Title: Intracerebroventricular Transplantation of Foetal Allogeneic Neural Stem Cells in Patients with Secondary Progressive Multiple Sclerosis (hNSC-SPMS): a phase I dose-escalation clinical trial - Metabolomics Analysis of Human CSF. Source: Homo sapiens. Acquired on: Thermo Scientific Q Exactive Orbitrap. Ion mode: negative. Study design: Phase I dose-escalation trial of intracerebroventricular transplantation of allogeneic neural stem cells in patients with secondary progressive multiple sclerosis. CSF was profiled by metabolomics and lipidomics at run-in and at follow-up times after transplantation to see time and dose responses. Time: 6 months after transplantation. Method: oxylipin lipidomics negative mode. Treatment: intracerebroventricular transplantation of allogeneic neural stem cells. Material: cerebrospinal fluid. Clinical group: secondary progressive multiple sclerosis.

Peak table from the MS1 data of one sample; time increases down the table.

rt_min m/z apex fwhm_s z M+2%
2.18 465.1105 3.7e4 143 - -
2.18 309.9814 3.2e4 6 - -
2.18 730.1798 2.8e4 89 - -
2.18 297.9395 2.4e4 4 - -
2.18 324.0158 2.3e4 5 - -
2.18 293.9002 2.2e4 4 - -
2.18 281.9687 1.1e5 7 - -
2.18 359.9462 9.2e4 6 1 -
2.18 134.8936 6.5e4 94 - -
2.18 190.9494 2.6e4 29 - -
2.19 271.9400 2.5e4 5 - -
2.20 241.1085 4.5e4 41 - -
2.20 197.0817 2.8e4 36 - -
2.20 304.9150 2.4e4 14 - -
2.20 161.0124 2.9e4 84 - -
2.21 327.9759 8.8e4 3 - -
2.21 422.0710 5.7e4 2 - -
2.21 329.9732 5.0e4 3 - -
2.21 185.0997 2.6e4 2 - -
2.21 346.0557 2.2e4 5 - -
2.21 338.0050 2.2e4 2 - -
2.22 121.0284 1.4e5 176 - -
2.22 213.1130 5.5e4 31 - -
2.22 348.0339 4.4e4 3 - -
2.22 257.1033 4.4e4 22 - -
2.22 168.9886 3.3e4 16 - -
2.22 154.9953 3.0e4 63 - -
2.22 285.1347 3.0e4 19 - -
2.22 141.0911 2.2e4 21 - -
2.22 127.0390 3.7e4 90 - -
2.24 138.0186 3.6e5 3 1 -
2.24 183.1021 4.4e4 48 - -
2.24 299.1503 3.5e4 28 - -
2.24 200.9487 2.4e4 62 - -
2.24 214.1446 3.0e5 3 1 -
2.24 211.0974 3.5e4 26 - -
2.24 273.1351 3.0e4 51 - -
2.24 171.9461 2.9e4 79 - -
2.24 282.1328 2.2e4 1 - -
2.24 201.1492 2.2e4 23 - -
